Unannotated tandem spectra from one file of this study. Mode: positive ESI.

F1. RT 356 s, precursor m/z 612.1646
223.064 = 53; 225.044 = 5; 281.050 = 25; 297.083 = 25; 299.062 = 100; 355.070 = 93; 371.101 = 8

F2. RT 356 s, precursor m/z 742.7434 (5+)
289.466 = 6; 311.789 = 7; 528.779 = 54; 546.790 = 100; 644.770 = 10; 706.634 = 8; 803.578 = 8; 951.046 = 9

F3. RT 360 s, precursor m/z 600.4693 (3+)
124.423 = 3; 130.608 = 4; 133.086 = 12; 137.450 = 4; 150.439 = 4; 177.111 = 9; 177.791 = 4; 364.140 = 5; 386.837 = 34; 404.847 = 100; 415.254 = 43; 711.084 = 7; 745.392 = 6; 1743.860 = 8

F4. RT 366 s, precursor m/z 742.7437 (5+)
528.776 = 49; 546.789 = 100; 644.774 = 9; 1301.206 = 8

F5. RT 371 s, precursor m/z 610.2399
73.047 = 4; 87.912 = 4; 128.112 = 4; 149.045 = 9; 167.056 = 17; 223.063 = 18; 232.070 = 5; 250.119 = 4; 281.051 = 22; 299.062 = 100; 344.978 = 7; 355.071 = 30; 359.027 = 16; 377.066 = 5; 415.034 = 30; 503.107 = 8; 561.839 = 5

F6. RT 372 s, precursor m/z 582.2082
237.080 = 100; 311.097 = 10

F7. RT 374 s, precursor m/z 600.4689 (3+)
133.086 = 18; 139.412 = 3; 164.930 = 5; 177.112 = 6; 182.711 = 3; 188.805 = 4; 284.893 = 5; 386.839 = 25; 404.847 = 100; 415.254 = 32; 419.082 = 5; 502.824 = 7; 562.542 = 5; 600.476 = 7; 756.554 = 6; 1029.710 = 7; 1119.749 = 6

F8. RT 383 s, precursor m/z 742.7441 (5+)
259.181 = 5; 377.831 = 5; 413.293 = 6; 528.780 = 72; 546.789 = 100; 644.775 = 9; 722.895 = 8; 858.471 = 7; 1108.699 = 7; 1336.689 = 7; 1338.413 = 7; 1355.798 = 7; 1419.671 = 7; 1482.341 = 8; 1773.356 = 9; 1998.756 = 8; 2226.415 = 10; 3686.752 = 9

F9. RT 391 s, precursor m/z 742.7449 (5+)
319.317 = 4; 510.764 = 7; 528.778 = 46; 546.788 = 100; 626.755 = 10; 644.768 = 20; 2812.885 = 9

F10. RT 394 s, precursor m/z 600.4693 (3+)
133.086 = 23; 164.399 = 4; 164.930 = 6; 165.165 = 3; 177.112 = 7; 207.955 = 3; 235.329 = 5; 266.877 = 4; 284.889 = 7; 386.836 = 31; 404.848 = 100; 415.255 = 33; 600.476 = 8; 749.973 = 5; 884.042 = 6

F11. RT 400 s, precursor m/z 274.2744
200.609 = 1; 274.274 = 100

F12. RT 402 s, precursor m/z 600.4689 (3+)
133.086 = 27; 153.037 = 3; 177.112 = 10; 263.524 = 4; 284.889 = 5; 371.662 = 5; 386.838 = 39; 404.847 = 100; 415.255 = 29; 427.962 = 5; 600.468 = 10; 852.532 = 7; 1033.615 = 5

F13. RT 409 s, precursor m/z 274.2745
160.078 = 1; 274.274 = 100

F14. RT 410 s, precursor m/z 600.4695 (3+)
133.086 = 16; 151.618 = 3; 164.929 = 3; 177.112 = 6; 182.206 = 4; 284.889 = 6; 386.836 = 36; 404.847 = 100; 415.252 = 42; 447.349 = 5; 449.521 = 5; 600.468 = 6; 721.766 = 6; 866.244 = 6; 1467.393 = 8; 1749.315 = 7

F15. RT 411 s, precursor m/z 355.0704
59.049 = 4; 73.047 = 44; 91.058 = 17; 103.076 = 100; 104.079 = 19; 108.889 = 5; 170.828 = 4; 256.890 = 40; 274.901 = 38; 285.010 = 38; 355.070 = 72

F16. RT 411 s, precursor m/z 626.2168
59.049 = 3; 111.125 = 3; 149.045 = 7; 223.064 = 26; 239.096 = 4; 281.051 = 19; 297.082 = 16; 299.062 = 100; 315.663 = 3; 332.683 = 3; 355.069 = 8; 359.028 = 16; 369.126 = 4; 429.089 = 14; 540.783 = 5; 588.503 = 5

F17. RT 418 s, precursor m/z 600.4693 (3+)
133.085 = 20; 144.044 = 3; 172.704 = 3; 177.112 = 15; 212.431 = 3; 237.418 = 3; 257.680 = 3; 257.971 = 4; 284.887 = 5; 386.836 = 30; 404.848 = 100; 415.252 = 29; 463.911 = 4; 695.445 = 4; 763.405 = 5

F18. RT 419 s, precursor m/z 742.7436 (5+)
325.554 = 5; 399.203 = 6; 510.770 = 12; 528.774 = 60; 546.789 = 100; 601.300 = 6; 608.738 = 6; 626.756 = 8; 644.771 = 30; 667.493 = 7; 670.486 = 7; 1212.759 = 7; 1508.377 = 8; 1556.327 = 8

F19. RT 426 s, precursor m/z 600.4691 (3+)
133.086 = 19; 140.749 = 3; 262.121 = 3; 266.878 = 3; 284.891 = 5; 362.099 = 4; 386.837 = 27; 404.793 = 5; 404.847 = 100; 415.254 = 34; 424.531 = 3; 484.806 = 3; 499.772 = 3; 600.471 = 4

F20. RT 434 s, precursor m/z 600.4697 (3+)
133.086 = 21; 165.336 = 3; 177.112 = 7; 198.120 = 3; 269.867 = 4; 283.839 = 4; 284.890 = 5; 382.868 = 4; 386.838 = 30; 404.848 = 100; 415.255 = 33; 448.575 = 4; 511.665 = 4; 600.471 = 17; 1003.782 = 6

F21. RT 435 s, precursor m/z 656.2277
163.061 = 3; 181.072 = 3; 237.056 = 4; 237.079 = 100; 311.099 = 7

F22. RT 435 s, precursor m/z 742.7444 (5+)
388.383 = 4; 510.769 = 8; 528.777 = 41; 546.789 = 100; 626.761 = 6; 644.769 = 23; 983.995 = 6; 1004.130 = 5; 1689.887 = 6; 1960.678 = 6; 2914.174 = 8

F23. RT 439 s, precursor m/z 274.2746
198.966 = 1; 274.274 = 100

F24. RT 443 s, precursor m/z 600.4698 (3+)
133.086 = 21; 177.112 = 7; 284.888 = 7; 386.839 = 28; 404.848 = 100; 415.256 = 40; 438.404 = 4; 488.151 = 4; 560.637 = 5; 611.853 = 4; 1074.674 = 6

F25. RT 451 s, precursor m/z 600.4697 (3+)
133.086 = 18; 177.112 = 8; 284.889 = 4; 289.302 = 4; 296.994 = 3; 307.312 = 3; 371.220 = 4; 386.838 = 23; 404.848 = 100; 415.256 = 31; 470.311 = 5; 582.763 = 5; 1135.137 = 5

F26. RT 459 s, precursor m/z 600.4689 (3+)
133.086 = 16; 164.930 = 4; 175.510 = 3; 177.112 = 10; 217.521 = 3; 284.889 = 8; 365.374 = 4; 386.838 = 35; 404.848 = 100; 415.255 = 24; 600.473 = 9; 1719.394 = 5

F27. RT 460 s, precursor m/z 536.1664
73.047 = 6; 149.045 = 17; 167.056 = 13; 223.064 = 5; 239.095 = 8; 281.051 = 20; 299.062 = 100; 341.019 = 3; 344.976 = 8; 359.029 = 12; 415.037 = 28; 503.109 = 8

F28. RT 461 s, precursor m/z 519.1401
55.900 = 5; 69.938 = 6; 73.047 = 7; 91.058 = 8; 106.974 = 5; 149.045 = 39; 167.055 = 12; 180.905 = 7; 281.052 = 33; 299.061 = 100; 300.863 = 7; 344.976 = 26; 359.029 = 7; 402.812 = 8; 415.034 = 12

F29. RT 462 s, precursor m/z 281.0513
89.059 = 5; 149.025 = 7; 150.027 = 8; 260.720 = 5; 261.966 = 6; 273.821 = 5; 281.051 = 100

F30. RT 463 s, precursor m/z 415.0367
73.047 = 14; 91.057 = 5; 119.086 = 100; 120.966 = 5; 344.976 = 25; 415.036 = 26

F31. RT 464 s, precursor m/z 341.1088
73.047 = 11; 75.047 = 4; 107.079 = 4; 142.148 = 4; 209.226 = 4; 262.985 = 5; 281.051 = 19; 299.062 = 100; 319.156 = 5; 325.209 = 6

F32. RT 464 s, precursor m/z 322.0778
97.102 = 3; 281.051 = 22; 299.062 = 100

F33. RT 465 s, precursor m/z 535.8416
73.047 = 6; 149.045 = 22; 167.055 = 12; 221.084 = 5; 223.064 = 7; 239.095 = 8; 281.051 = 28; 299.062 = 100; 341.018 = 4; 344.976 = 9; 359.028 = 12; 415.037 = 31; 503.108 = 10

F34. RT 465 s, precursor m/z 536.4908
73.047 = 8; 149.045 = 25; 167.056 = 11; 221.084 = 5; 223.064 = 6; 239.095 = 8; 281.051 = 30; 282.051 = 5; 299.062 = 100; 300.062 = 15; 341.018 = 4; 344.976 = 8; 359.028 = 11; 415.037 = 28; 416.037 = 6; 503.108 = 7

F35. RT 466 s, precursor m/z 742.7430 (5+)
404.937 = 4; 495.570 = 5; 510.770 = 9; 528.776 = 47; 540.944 = 4; 546.790 = 100; 626.754 = 5; 644.765 = 20; 897.292 = 4; 1328.308 = 5; 1555.864 = 5; 2609.062 = 6; 3077.463 = 6

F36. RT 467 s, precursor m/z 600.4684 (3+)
133.086 = 29; 177.112 = 14; 205.701 = 3; 218.456 = 3; 359.816 = 3; 385.461 = 4; 386.836 = 28; 404.848 = 100; 415.256 = 38; 587.737 = 4; 600.472 = 8; 760.135 = 5; 847.262 = 4

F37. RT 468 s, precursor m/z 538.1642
73.047 = 12; 91.057 = 5; 149.045 = 28; 151.042 = 7; 167.056 = 21; 169.053 = 6; 223.064 = 8; 239.095 = 8; 241.093 = 7; 281.051 = 19; 282.052 = 8; 283.048 = 23; 299.061 = 76; 300.063 = 41; 301.060 = 100; 345.977 = 5; 346.975 = 10; 360.029 = 4; 361.026 = 15; 415.037 = 7; 416.037 = 10; 417.035 = 51; 505.108 = 19

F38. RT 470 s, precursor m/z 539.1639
61.039 = 11; 84.973 = 8; 97.135 = 9; 167.056 = 14; 180.179 = 10; 186.068 = 9; 283.049 = 14; 299.061 = 54; 300.062 = 90; 301.059 = 100; 302.060 = 66; 360.028 = 11; 361.025 = 11; 417.032 = 16; 418.035 = 57

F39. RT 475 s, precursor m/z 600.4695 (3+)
133.086 = 15; 177.111 = 6; 265.951 = 4; 278.378 = 3; 284.889 = 4; 386.837 = 22; 404.848 = 100; 415.254 = 40; 600.468 = 5; 826.044 = 4; 899.380 = 4; 921.664 = 4

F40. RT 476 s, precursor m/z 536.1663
99.081 = 4; 149.045 = 18; 167.055 = 5; 221.085 = 4; 223.065 = 5; 225.043 = 4; 239.096 = 3; 281.051 = 18; 299.062 = 100; 321.219 = 4; 344.976 = 13; 359.027 = 6; 415.037 = 24; 503.105 = 4

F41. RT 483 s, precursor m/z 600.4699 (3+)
133.086 = 13; 177.112 = 8; 284.891 = 6; 386.836 = 32; 404.848 = 100; 415.252 = 33; 600.467 = 6; 836.019 = 4; 1154.312 = 4

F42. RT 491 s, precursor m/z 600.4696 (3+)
133.086 = 23; 177.112 = 7; 284.888 = 7; 331.007 = 3; 331.912 = 3; 366.527 = 4; 386.838 = 22; 404.847 = 100; 415.254 = 40; 600.471 = 6; 1760.844 = 5

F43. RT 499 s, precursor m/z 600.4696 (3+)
133.086 = 20; 177.112 = 5; 212.191 = 3; 284.888 = 4; 357.067 = 3; 374.636 = 3; 386.838 = 26; 404.847 = 100; 415.254 = 27; 424.661 = 3; 600.474 = 11; 602.709 = 4; 611.407 = 3; 734.320 = 4; 1296.125 = 4

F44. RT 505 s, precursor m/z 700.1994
237.079 = 100; 311.097 = 4

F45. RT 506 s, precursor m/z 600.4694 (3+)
133.086 = 20; 158.867 = 3; 164.930 = 3; 177.111 = 7; 246.748 = 3; 252.271 = 3; 253.678 = 3; 261.954 = 4; 267.652 = 4; 284.889 = 8; 368.825 = 4; 386.837 = 31; 404.848 = 100; 415.255 = 40; 475.522 = 5; 600.471 = 15; 978.449 = 5

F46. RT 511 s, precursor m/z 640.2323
237.079 = 100; 283.263 = 8

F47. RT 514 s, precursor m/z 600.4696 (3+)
133.086 = 18; 164.930 = 3; 177.112 = 5; 284.889 = 4; 329.119 = 3; 347.880 = 3; 386.836 = 28; 404.848 = 100; 415.254 = 32; 502.826 = 4; 537.840 = 4; 600.475 = 5; 657.708 = 4; 1017.620 = 4

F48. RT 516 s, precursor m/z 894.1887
73.047 = 45; 145.159 = 22; 149.045 = 40; 167.056 = 26; 231.201 = 23; 266.916 = 25; 277.014 = 29; 285.011 = 31; 527.432 = 26; 594.935 = 100; 646.796 = 27; 868.604 = 27

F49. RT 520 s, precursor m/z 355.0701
59.050 = 2; 61.010 = 2; 73.047 = 57; 83.887 = 2; 91.058 = 26; 103.075 = 47; 104.079 = 10; 175.134 = 3; 218.743 = 2; 256.891 = 11; 267.000 = 9; 274.900 = 11; 285.010 = 64; 355.070 = 100

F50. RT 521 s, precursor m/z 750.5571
61.203 = 4; 66.346 = 5; 68.501 = 4; 88.112 = 100; 91.376 = 8; 126.471 = 5; 553.692 = 6; 606.192 = 5

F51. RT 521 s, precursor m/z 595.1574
89.415 = 14; 91.375 = 19; 182.641 = 13; 183.337 = 17; 213.474 = 16; 398.831 = 100; 522.858 = 21

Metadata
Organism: Homo sapiens
Acquired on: Thermo Q Exactive Orbitrap
This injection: material: LNCaP AI cells; method: positive polarity, reversed-phase C18; extract: butanol-methanol (1:1); chromatography: Reversed phase; Acquity CSH C18 (100 x 2.1mm, 1.7um)
Data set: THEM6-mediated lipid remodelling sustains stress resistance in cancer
